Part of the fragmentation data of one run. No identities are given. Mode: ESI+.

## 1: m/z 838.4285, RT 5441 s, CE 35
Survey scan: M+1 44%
'489.484': 4 / '531.497': 28 / '532.554': 9 / '606.355': 4 / '677.527': 60 / '678.540': 25 / '691.446': 21 / '692.607': 12 / '709.433': 100 / '710.503': 34 / '763.471': 25 / '764.502': 12 / '777.559': 6 / '794.570': 5 / '806.464': 7 / '807.584': 3 / '820.462': 10 / '821.467': 5

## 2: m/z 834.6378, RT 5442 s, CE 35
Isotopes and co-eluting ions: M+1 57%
'419.370': 9 / '496.468': 100 / '497.448': 30

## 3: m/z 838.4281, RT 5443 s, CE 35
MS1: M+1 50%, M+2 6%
'489.589': 4 / '499.568': 4 / '531.422': 28 / '532.480': 12 / '606.409': 5 / '677.516': 67 / '678.603': 24 / '691.464': 25 / '692.476': 13 / '709.449': 100 / '710.545': 37 / '763.488': 27 / '764.520': 10 / '777.544': 4 / '778.497': 4 / '794.475': 5 / '806.482': 5 / '807.597': 4 / '820.478': 8 / '821.422': 5

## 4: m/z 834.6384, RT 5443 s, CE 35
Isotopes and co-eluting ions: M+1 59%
'419.367': 10 / '420.438': 3 / '496.432': 100 / '497.475': 35

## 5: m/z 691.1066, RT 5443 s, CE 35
'404.478': 12 / '449.355': 13 / '490.948': 12 / '493.317': 13 / '496.424': 18 / '550.547': 13 / '563.327': 13 / '568.257': 12 / '576.385': 15 / '579.766': 35 / '602.839': 15 / '626.451': 16 / '630.787': 40 / '631.616': 25 / '633.549': 16 / '646.723': 24 / '654.875': 19 / '658.083': 14 / '659.420': 28 / '662.484': 19 / '672.508': 72 / '673.388': 100

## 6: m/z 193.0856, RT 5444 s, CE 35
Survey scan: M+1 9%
'107.028': 5 / '135.034': 29 / '163.020': 58 / '165.000': 100

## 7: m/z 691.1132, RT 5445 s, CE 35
'338.097': 18 / '397.386': 12 / '477.474': 12 / '491.384': 18 / '496.878': 12 / '518.594': 14 / '561.616': 15 / '599.671': 19 / '608.624': 17 / '615.684': 13 / '617.688': 19 / '620.474': 15 / '622.245': 14 / '631.559': 20 / '646.692': 18 / '648.850': 16 / '657.607': 16 / '659.386': 29 / '662.872': 27 / '663.562': 14 / '672.480': 100 / '673.629': 62

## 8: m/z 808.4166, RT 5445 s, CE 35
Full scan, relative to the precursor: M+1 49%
'308.168': 7 / '419.446': 19 / '496.507': 100 / '501.428': 3 / '558.396': 6 / '612.573': 5 / '643.625': 3 / '661.229': 8 / '679.564': 5 / '715.512': 4 / '733.410': 7 / '772.551': 6 / '789.507': 4 / '790.473': 35

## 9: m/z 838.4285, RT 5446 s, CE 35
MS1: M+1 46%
'531.438': 13 / '532.465': 26 / '533.505': 9 / '566.534': 3 / '666.572': 4 / '677.739': 14 / '678.553': 63 / '679.563': 24 / '692.379': 27 / '693.534': 16 / '709.731': 30 / '710.452': 100 / '711.535': 37 / '764.512': 27 / '765.627': 14 / '778.563': 7 / '795.480': 8 / '796.654': 4 / '807.481': 9 / '808.381': 4 / '821.634': 13 / '822.559': 10

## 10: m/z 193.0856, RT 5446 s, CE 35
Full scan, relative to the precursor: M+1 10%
'107.054': 5 / '135.071': 29 / '162.999': 56 / '165.019': 100

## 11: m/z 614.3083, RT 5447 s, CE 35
'218.239': 11 / '295.117': 10 / '324.170': 12 / '339.368': 14 / '341.958': 11 / '377.305': 15 / '444.733': 21 / '526.666': 14 / '543.927': 14 / '553.569': 32 / '554.482': 26 / '567.425': 21 / '568.452': 25 / '569.289': 18 / '576.966': 16 / '578.250': 28 / '579.320': 14 / '581.986': 20 / '583.589': 14 / '595.411': 100 / '596.410': 76 / '597.322': 29

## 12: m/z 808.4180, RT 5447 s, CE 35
'308.096': 11 / '418.884': 4 / '478.504': 4 / '483.557': 4 / '496.460': 100 / '500.413': 5 / '501.393': 7 / '558.701': 5 / '566.394': 4 / '611.970': 4 / '612.618': 7 / '630.541': 7 / '635.509': 4 / '643.801': 8 / '661.347': 14 / '678.954': 5 / '679.579': 4 / '715.524': 8 / '733.520': 14 / '762.629': 4 / '789.850': 14 / '790.517': 50

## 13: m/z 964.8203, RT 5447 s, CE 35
'344.419': 11 / '400.416': 11 / '516.279': 15 / '581.497': 13 / '588.223': 15 / '599.560': 18 / '600.677': 12 / '697.697': 17 / '734.466': 10 / '735.812': 23 / '780.967': 11 / '794.351': 10 / '822.686': 12 / '854.748': 20 / '866.341': 14 / '891.096': 16 / '905.958': 10 / '906.763': 12 / '921.818': 17 / '945.742': 38 / '946.521': 100 / '947.453': 50

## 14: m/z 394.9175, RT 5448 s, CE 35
'275.067': 9 / '288.299': 24 / '292.233': 13 / '307.315': 11 / '316.005': 15 / '317.193': 14 / '321.213': 10 / '333.379': 10 / '334.363': 10 / '335.413': 19 / '337.193': 26 / '348.223': 62 / '349.232': 30 / '350.282': 12 / '351.372': 10 / '353.437': 16 / '362.272': 13 / '363.150': 11 / '366.248': 35 / '367.392': 19 / '376.389': 100 / '377.340': 97

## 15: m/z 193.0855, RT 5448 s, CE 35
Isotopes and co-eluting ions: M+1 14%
'107.042': 5 / '135.006': 29 / '163.016': 59 / '165.010': 100

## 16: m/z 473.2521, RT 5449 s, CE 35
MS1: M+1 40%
'193.111': 9 / '199.243': 3 / '227.039': 5 / '273.034': 3 / '283.184': 6 / '301.299': 10 / '311.237': 13 / '329.293': 57 / '373.352': 5 / '377.236': 3 / '381.269': 3 / '391.295': 11 / '393.274': 8 / '401.393': 4 / '403.271': 100 / '409.289': 6 / '419.369': 17 / '421.203': 48 / '437.271': 52 / '455.115': 34

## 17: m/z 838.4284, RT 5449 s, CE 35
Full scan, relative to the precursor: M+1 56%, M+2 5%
'531.533': 13 / '532.470': 23 / '533.456': 8 / '677.510': 10 / '678.517': 56 / '679.571': 24 / '691.399': 5 / '692.510': 24 / '693.558': 12 / '709.442': 19 / '710.412': 100 / '711.453': 47 / '763.866': 6 / '764.534': 26 / '765.496': 13 / '778.524': 5 / '795.667': 9 / '797.735': 4 / '807.513': 5 / '808.602': 4 / '821.508': 10 / '822.511': 8

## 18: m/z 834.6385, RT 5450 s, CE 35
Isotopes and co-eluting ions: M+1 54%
'419.441': 7 / '496.455': 100 / '497.498': 29 / '817.611': 5

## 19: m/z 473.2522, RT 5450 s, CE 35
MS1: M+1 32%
'163.154': 4 / '193.174': 9 / '199.195': 3 / '253.173': 4 / '271.182': 4 / '283.272': 4 / '287.297': 3 / '301.180': 9 / '311.240': 13 / '329.289': 53 / '373.438': 5 / '381.322': 3 / '391.314': 9 / '393.235': 7 / '401.276': 5 / '403.287': 100 / '409.389': 6 / '419.304': 22 / '421.225': 48 / '437.259': 56 / '454.460': 8 / '455.231': 27

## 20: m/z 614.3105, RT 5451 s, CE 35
'297.009': 14 / '339.355': 16 / '372.354': 20 / '375.337': 12 / '382.419': 12 / '425.473': 16 / '433.436': 13 / '479.234': 13 / '483.491': 11 / '525.381': 11 / '539.382': 15 / '541.118': 14 / '550.888': 21 / '553.905': 26 / '567.180': 15 / '569.617': 19 / '577.328': 12 / '578.401': 12 / '581.722': 15 / '585.482': 11 / '595.611': 100 / '596.628': 67

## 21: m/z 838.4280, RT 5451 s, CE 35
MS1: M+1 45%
'308.156': 3 / '531.478': 17 / '532.426': 25 / '533.529': 8 / '607.524': 5 / '677.507': 12 / '678.509': 71 / '679.532': 29 / '692.436': 34 / '693.513': 12 / '709.661': 30 / '710.483': 100 / '711.516': 42 / '764.546': 32 / '765.612': 12 / '778.421': 8 / '795.623': 9 / '797.868': 4 / '807.427': 8 / '808.450': 5 / '821.479': 14 / '822.441': 11

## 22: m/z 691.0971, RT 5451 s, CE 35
'327.397': 30 / '419.300': 19 / '421.237': 15 / '427.389': 18 / '478.853': 19 / '519.434': 34 / '544.544': 18 / '547.690': 19 / '549.604': 16 / '560.986': 22 / '628.494': 18 / '629.504': 30 / '633.606': 42 / '634.884': 21 / '646.970': 34 / '654.370': 27 / '655.390': 19 / '658.926': 23 / '660.923': 22 / '667.193': 17 / '672.664': 70 / '673.613': 100

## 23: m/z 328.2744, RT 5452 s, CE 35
'95.005': 4 / '96.977': 3 / '108.997': 4 / '129.019': 7 / '130.991': 5 / '143.057': 5 / '144.137': 3 / '155.038': 6 / '186.181': 6 / '199.108': 5 / '213.183': 8 / '227.192': 8 / '228.140': 5 / '249.199': 8 / '250.315': 7 / '281.282': 4 / '282.224': 7 / '291.255': 4 / '292.289': 3 / '299.297': 4 / '309.278': 79 / '310.249': 100

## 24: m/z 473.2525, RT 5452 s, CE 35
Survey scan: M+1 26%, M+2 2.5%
'163.117': 4 / '193.181': 11 / '199.100': 3 / '227.133': 5 / '271.144': 3 / '283.264': 5 / '301.230': 8 / '311.205': 13 / '329.194': 56 / '363.322': 4 / '373.370': 6 / '381.306': 3 / '391.396': 12 / '393.422': 8 / '401.310': 4 / '403.326': 100 / '409.352': 6 / '419.329': 25 / '421.334': 47 / '437.283': 56 / '454.408': 6 / '455.160': 32

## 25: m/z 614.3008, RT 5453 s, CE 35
'322.779': 11 / '339.347': 15 / '367.333': 17 / '381.212': 11 / '406.706': 10 / '460.418': 10 / '497.479': 10 / '529.425': 11 / '539.322': 16 / '550.486': 27 / '553.224': 26 / '567.726': 10 / '568.354': 11 / '569.531': 30 / '572.974': 16 / '578.272': 14 / '579.208': 17 / '582.403': 18 / '586.731': 21 / '595.538': 81 / '596.402': 100 / '597.281': 14

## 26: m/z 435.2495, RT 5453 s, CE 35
'143.978': 8 / '239.151': 6 / '241.082': 31 / '249.174': 8 / '265.269': 3 / '267.076': 100 / '303.120': 3 / '319.198': 3 / '337.334': 4 / '351.212': 3 / '375.352': 6 / '377.332': 5 / '389.298': 4 / '394.364': 3 / '399.374': 4 / '407.374': 3 / '416.493': 10 / '417.368': 28

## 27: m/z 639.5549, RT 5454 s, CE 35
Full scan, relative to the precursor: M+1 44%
'303.169': 7 / '369.437': 11 / '371.423': 12 / '386.965': 11 / '388.100': 6 / '389.316': 32 / '406.999': 20 / '429.437': 5 / '430.348': 7 / '523.436': 4 / '551.306': 7 / '553.487': 5 / '561.227': 5 / '563.280': 6 / '579.637': 14 / '580.334': 6 / '581.359': 7 / '607.620': 4 / '611.598': 18 / '620.698': 22 / '621.568': 100 / '622.578': 10

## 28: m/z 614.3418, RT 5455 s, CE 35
'237.181': 14 / '440.260': 14 / '453.523': 19 / '460.300': 15 / '483.348': 27 / '514.578': 17 / '545.906': 24 / '550.323': 19 / '553.488': 23 / '555.513': 27 / '559.453': 16 / '562.892': 22 / '568.187': 25 / '568.860': 17 / '577.272': 20 / '578.181': 19 / '585.476': 16 / '586.626': 32 / '595.500': 92 / '596.431': 100 / '597.304': 21 / '605.719': 14

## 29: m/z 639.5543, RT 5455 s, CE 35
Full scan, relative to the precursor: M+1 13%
'191.091': 4 / '337.223': 4 / '369.391': 13 / '371.328': 6 / '385.319': 3 / '387.221': 7 / '389.222': 45 / '405.956': 4 / '407.042': 29 / '409.165': 3 / '465.410': 4 / '474.934': 3 / '486.856': 5 / '521.830': 3 / '547.553': 4 / '579.559': 10 / '581.308': 3 / '593.557': 3 / '611.646': 11 / '620.646': 13 / '621.458': 100 / '622.491': 8

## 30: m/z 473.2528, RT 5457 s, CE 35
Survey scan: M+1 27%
'193.125': 8 / '301.259': 10 / '302.228': 7 / '311.312': 8 / '312.333': 8 / '329.213': 58 / '330.315': 58 / '392.416': 6 / '402.497': 9 / '403.309': 59 / '404.401': 89 / '410.405': 6 / '419.323': 15 / '420.313': 23 / '421.294': 28 / '422.272': 52 / '429.294': 6 / '437.286': 56 / '438.248': 55 / '455.409': 44 / '456.383': 100 / '457.246': 8

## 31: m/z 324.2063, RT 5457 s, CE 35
'212.070': 4 / '268.175': 100

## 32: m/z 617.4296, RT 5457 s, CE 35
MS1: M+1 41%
'288.335': 79 / '297.276': 8 / '307.232': 9 / '375.339': 9 / '388.383': 7 / '408.822': 10 / '409.436': 100 / '423.416': 97 / '461.446': 15 / '465.504': 12 / '479.456': 12 / '487.273': 12 / '539.799': 8 / '556.629': 10 / '557.664': 13 / '571.424': 15 / '575.606': 12 / '585.653': 10 / '589.752': 8 / '598.476': 11 / '599.497': 57 / '600.576': 10

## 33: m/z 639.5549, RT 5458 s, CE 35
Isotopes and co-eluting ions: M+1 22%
'191.153': 5 / '369.373': 8 / '371.316': 21 / '381.453': 5 / '387.091': 29 / '388.200': 7 / '389.319': 50 / '406.919': 30 / '429.884': 9 / '463.128': 5 / '466.396': 6 / '491.423': 5 / '527.521': 6 / '551.630': 6 / '579.235': 14 / '581.459': 10 / '593.349': 6 / '595.152': 5 / '611.673': 14 / '620.618': 36 / '621.443': 100 / '622.396': 7

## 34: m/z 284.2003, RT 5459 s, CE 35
'130.010': 18 / '155.975': 26 / '157.063': 86 / '158.106': 8 / '168.080': 7 / '170.153': 5 / '172.030': 6 / '182.124': 4 / '184.128': 9 / '185.114': 8 / '186.160': 14 / '198.161': 4 / '199.090': 11 / '200.159': 14 / '212.197': 4 / '242.280': 7 / '248.233': 31 / '249.277': 7 / '254.247': 9 / '256.224': 100 / '266.242': 52 / '267.305': 13

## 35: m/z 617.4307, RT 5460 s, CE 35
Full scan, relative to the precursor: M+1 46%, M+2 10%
'288.281': 100 / '297.370': 6 / '325.302': 6 / '349.260': 8 / '388.266': 7 / '409.261': 43 / '421.409': 12 / '423.481': 65 / '461.531': 13 / '465.446': 6 / '479.485': 8 / '487.457': 7 / '514.694': 6 / '570.872': 9 / '572.293': 8 / '573.639': 15 / '575.541': 14 / '582.681': 6 / '585.607': 12 / '598.505': 12 / '599.543': 46 / '600.520': 16

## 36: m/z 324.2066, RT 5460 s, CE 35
'212.136': 4 / '268.161': 100

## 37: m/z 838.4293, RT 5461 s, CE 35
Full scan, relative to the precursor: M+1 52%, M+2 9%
'489.567': 5 / '531.430': 28 / '649.596': 3 / '677.497': 54 / '691.449': 30 / '709.400': 100 / '763.535': 32 / '777.748': 6 / '806.644': 5 / '819.652': 5 / '820.579': 13

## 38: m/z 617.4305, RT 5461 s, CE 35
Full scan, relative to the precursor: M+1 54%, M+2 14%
'288.257': 97 / '311.246': 6 / '388.445': 6 / '408.888': 9 / '409.502': 21 / '421.362': 20 / '423.364': 100 / '447.493': 6 / '453.406': 7 / '461.430': 19 / '479.502': 6 / '544.523': 9 / '568.556': 6 / '570.926': 8 / '573.517': 10 / '575.398': 18 / '582.521': 13 / '585.658': 7 / '589.692': 6 / '598.655': 14 / '599.594': 39 / '600.525': 13

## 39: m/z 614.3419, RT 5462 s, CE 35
'285.171': 12 / '323.042': 15 / '387.272': 13 / '425.334': 12 / '481.512': 17 / '483.455': 12 / '511.233': 21 / '537.455': 20 / '539.589': 14 / '551.490': 13 / '553.400': 17 / '565.431': 24 / '567.535': 20 / '568.523': 26 / '569.449': 15 / '578.452': 19 / '579.467': 16 / '583.511': 13 / '586.715': 49 / '595.361': 82 / '596.422': 100 / '597.308': 19

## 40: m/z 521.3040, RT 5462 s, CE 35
'181.158': 9 / '184.029': 35 / '261.212': 7 / '293.255': 11 / '355.381': 13 / '391.443': 24 / '405.951': 9 / '423.230': 7 / '433.338': 10 / '447.391': 10 / '457.292': 8 / '461.506': 26 / '463.478': 35 / '474.779': 14 / '475.958': 8 / '478.799': 8 / '480.585': 8 / '485.254': 18 / '489.315': 10 / '493.555': 10 / '502.582': 51 / '503.536': 100

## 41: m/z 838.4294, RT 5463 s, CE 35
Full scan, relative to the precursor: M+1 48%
'530.795': 3 / '531.570': 29 / '606.458': 4 / '667.434': 4 / '677.517': 47 / '691.541': 29 / '709.431': 100 / '763.514': 28 / '794.532': 4 / '806.756': 5 / '819.718': 7 / '820.561': 11

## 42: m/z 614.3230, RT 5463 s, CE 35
'283.310': 21 / '325.247': 17 / '351.221': 16 / '409.410': 13 / '423.415': 20 / '425.282': 18 / '459.768': 13 / '483.651': 30 / '531.545': 18 / '547.405': 19 / '551.297': 26 / '553.534': 32 / '568.118': 28 / '569.125': 19 / '572.480': 18 / '573.846': 14 / '579.249': 13 / '581.518': 15 / '583.347': 25 / '586.721': 100 / '595.636': 63 / '596.564': 77

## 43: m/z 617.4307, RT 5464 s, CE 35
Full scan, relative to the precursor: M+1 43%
'227.109': 8 / '288.241': 100 / '289.324': 16 / '409.302': 12 / '421.451': 12 / '422.813': 17 / '423.478': 66 / '424.401': 22 / '460.488': 7 / '461.417': 24 / '465.515': 7 / '477.409': 8 / '479.533': 7 / '540.526': 8 / '573.553': 10 / '575.680': 15 / '576.638': 7 / '582.614': 7 / '585.623': 7 / '599.574': 38 / '600.533': 34 / '601.426': 8

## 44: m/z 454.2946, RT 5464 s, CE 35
'296.180': 13 / '328.150': 5 / '356.297': 4 / '367.358': 8 / '380.316': 5 / '404.347': 5 / '422.356': 100 / '423.356': 16 / '436.418': 12

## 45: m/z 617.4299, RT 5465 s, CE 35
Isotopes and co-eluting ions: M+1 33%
'187.051': 6 / '288.222': 100 / '289.258': 17 / '326.381': 7 / '388.396': 12 / '395.426': 8 / '409.290': 12 / '423.403': 91 / '424.338': 25 / '453.429': 5 / '461.423': 23 / '462.359': 8 / '465.357': 10 / '558.506': 7 / '572.395': 9 / '573.627': 10 / '575.539': 12 / '582.627': 12 / '585.522': 9 / '589.732': 6 / '599.478': 41 / '600.557': 36

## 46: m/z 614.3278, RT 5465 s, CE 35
'282.302': 16 / '284.309': 25 / '334.193': 18 / '356.343': 17 / '415.392': 16 / '439.531': 12 / '463.448': 12 / '509.275': 17 / '516.340': 13 / '526.389': 20 / '540.503': 13 / '551.608': 14 / '554.358': 12 / '555.409': 16 / '556.012': 18 / '568.481': 21 / '569.880': 14 / '582.609': 21 / '585.935': 14 / '586.720': 100 / '595.427': 71 / '596.494': 78

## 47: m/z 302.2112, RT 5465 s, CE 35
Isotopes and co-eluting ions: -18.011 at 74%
'116.945': 5 / '129.056': 4 / '140.985': 8 / '145.117': 4 / '154.089': 3 / '155.038': 13 / '158.066': 4 / '169.135': 6 / '171.218': 3 / '182.103': 4 / '186.103': 5 / '204.170': 4 / '234.160': 3 / '242.182': 12 / '256.235': 6 / '258.161': 4 / '259.212': 9 / '260.178': 10 / '267.190': 5 / '274.177': 5 / '284.189': 100 / '285.169': 4

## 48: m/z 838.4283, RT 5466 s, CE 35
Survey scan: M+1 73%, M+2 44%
'457.653': 3 / '498.567': 5 / '531.577': 27 / '606.521': 3 / '677.624': 54 / '691.482': 32 / '709.418': 100 / '763.604': 28 / '777.674': 11 / '794.478': 5 / '796.448': 4 / '806.552': 5 / '819.880': 11 / '820.622': 10

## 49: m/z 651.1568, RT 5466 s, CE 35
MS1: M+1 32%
'271.186': 100 / '403.285': 4 / '426.366': 5 / '433.266': 7 / '475.276': 5 / '519.176': 63 / '565.113': 7 / '607.551': 4 / '632.632': 15 / '633.502': 10

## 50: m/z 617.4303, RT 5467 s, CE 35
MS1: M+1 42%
'288.242': 100 / '289.192': 18 / '297.172': 6 / '349.340': 6 / '388.461': 7 / '421.423': 15 / '423.425': 83 / '424.421': 28 / '460.355': 6 / '461.362': 19 / '465.430': 6 / '479.439': 6 / '500.591': 6 / '572.506': 7 / '573.619': 9 / '575.332': 15 / '576.689': 6 / '582.416': 7 / '585.493': 9 / '599.577': 36 / '600.508': 33 / '601.584': 6

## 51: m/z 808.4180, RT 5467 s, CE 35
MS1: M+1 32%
'275.262': 7 / '286.311': 8 / '372.229': 7 / '401.396': 8 / '419.398': 28 / '445.499': 8 / '496.555': 47 / '512.256': 6 / '516.593': 8 / '558.513': 16 / '560.316': 16 / '578.095': 7 / '612.494': 17 / '630.575': 9 / '646.467': 8 / '679.586': 7 / '687.358': 6 / '705.228': 6 / '715.412': 15 / '733.511': 7 / '789.806': 26 / '790.657': 100

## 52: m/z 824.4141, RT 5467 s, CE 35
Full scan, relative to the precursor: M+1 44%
'463.502': 20 / '499.525': 26 / '517.425': 24 / '546.642': 20 / '556.599': 15 / '574.527': 47 / '592.448': 27 / '610.522': 19 / '628.432': 41 / '646.407': 100 / '672.492': 30 / '677.500': 20 / '678.533': 16 / '703.530': 38 / '721.448': 20 / '731.520': 36 / '749.622': 53 / '768.644': 17 / '778.570': 20 / '796.529': 29 / '805.619': 27 / '806.536': 96

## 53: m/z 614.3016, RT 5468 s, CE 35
'282.308': 25 / '283.325': 15 / '355.103': 13 / '365.166': 13 / '393.456': 14 / '483.212': 16 / '486.590': 22 / '499.526': 18 / '515.603': 14 / '525.869': 15 / '540.011': 13 / '541.409': 13 / '565.531': 18 / '567.861': 20 / '569.484': 14 / '579.585': 21 / '585.510': 13 / '586.691': 73 / '595.430': 82 / '596.534': 100 / '597.494': 28 / '604.913': 20

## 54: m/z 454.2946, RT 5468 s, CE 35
'296.176': 11 / '298.232': 3 / '328.336': 6 / '356.347': 4 / '367.316': 8 / '380.295': 4 / '404.334': 5 / '422.358': 100 / '423.402': 18 / '426.385': 3 / '435.515': 4 / '436.345': 12 / '437.391': 3

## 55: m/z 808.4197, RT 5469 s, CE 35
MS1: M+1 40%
'275.266': 8 / '286.333': 7 / '372.182': 8 / '401.345': 16 / '419.330': 21 / '437.499': 6 / '496.458': 55 / '500.392': 6 / '516.498': 10 / '558.545': 10 / '560.283': 17 / '612.679': 15 / '627.485': 6 / '630.605': 9 / '646.360': 11 / '661.468': 8 / '669.169': 6 / '715.400': 7 / '733.675': 11 / '772.641': 14 / '789.803': 24 / '790.500': 100

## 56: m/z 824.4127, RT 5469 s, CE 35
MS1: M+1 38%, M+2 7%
'445.490': 13 / '462.438': 16 / '463.436': 28 / '499.455': 26 / '517.407': 19 / '546.435': 14 / '556.647': 12 / '574.620': 47 / '592.511': 16 / '600.360': 15 / '610.669': 18 / '628.446': 29 / '646.455': 62 / '672.383': 19 / '703.462': 44 / '731.414': 23 / '749.518': 57 / '778.440': 18 / '796.068': 14 / '796.701': 16 / '805.598': 19 / '806.502': 100

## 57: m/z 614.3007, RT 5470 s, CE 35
'283.266': 19 / '284.284': 25 / '295.201': 28 / '337.284': 17 / '404.473': 16 / '465.483': 18 / '485.513': 15 / '496.359': 16 / '530.297': 14 / '553.576': 21 / '554.571': 21 / '555.560': 16 / '568.031': 13 / '569.288': 28 / '572.621': 28 / '581.529': 13 / '586.140': 19 / '586.756': 98 / '595.492': 96 / '596.419': 100 / '597.285': 22 / '598.312': 13

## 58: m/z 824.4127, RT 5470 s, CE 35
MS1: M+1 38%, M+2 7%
'445.398': 30 / '463.419': 27 / '464.424': 22 / '499.520': 26 / '517.539': 27 / '556.441': 19 / '574.452': 41 / '575.432': 23 / '592.476': 34 / '628.462': 27 / '646.478': 93 / '647.466': 38 / '672.604': 19 / '678.451': 34 / '703.517': 25 / '704.618': 25 / '721.505': 23 / '731.257': 20 / '749.409': 43 / '796.560': 23 / '806.498': 100 / '807.487': 45

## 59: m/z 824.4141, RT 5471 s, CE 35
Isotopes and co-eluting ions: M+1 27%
'445.475': 16 / '463.551': 24 / '481.472': 15 / '499.454': 22 / '517.503': 25 / '556.395': 22 / '574.451': 49 / '592.534': 30 / '610.461': 22 / '628.662': 17 / '646.400': 90 / '672.397': 25 / '677.820': 20 / '678.641': 27 / '703.441': 25 / '721.526': 19 / '731.602': 18 / '749.530': 57 / '778.360': 17 / '796.633': 43 / '805.494': 18 / '806.466': 100

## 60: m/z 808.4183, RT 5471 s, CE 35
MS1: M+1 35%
'275.265': 11 / '286.206': 11 / '316.159': 6 / '401.360': 20 / '419.321': 23 / '485.272': 9 / '496.515': 43 / '516.536': 20 / '540.160': 7 / '548.348': 6 / '558.567': 19 / '560.329': 17 / '578.108': 9 / '584.286': 6 / '612.419': 13 / '661.569': 7 / '733.525': 10 / '746.567': 6 / '762.587': 6 / '772.595': 11 / '789.805': 13 / '790.619': 100

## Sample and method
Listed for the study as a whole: Petroselinum crispum, blank sample
Instrument: LTQ-FT (Thermo Fisher Scientific)
Run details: tissue: root; cultivar: Paramount; treatment: cultivation shelf grown
Title: LC-MS analysis of parsley
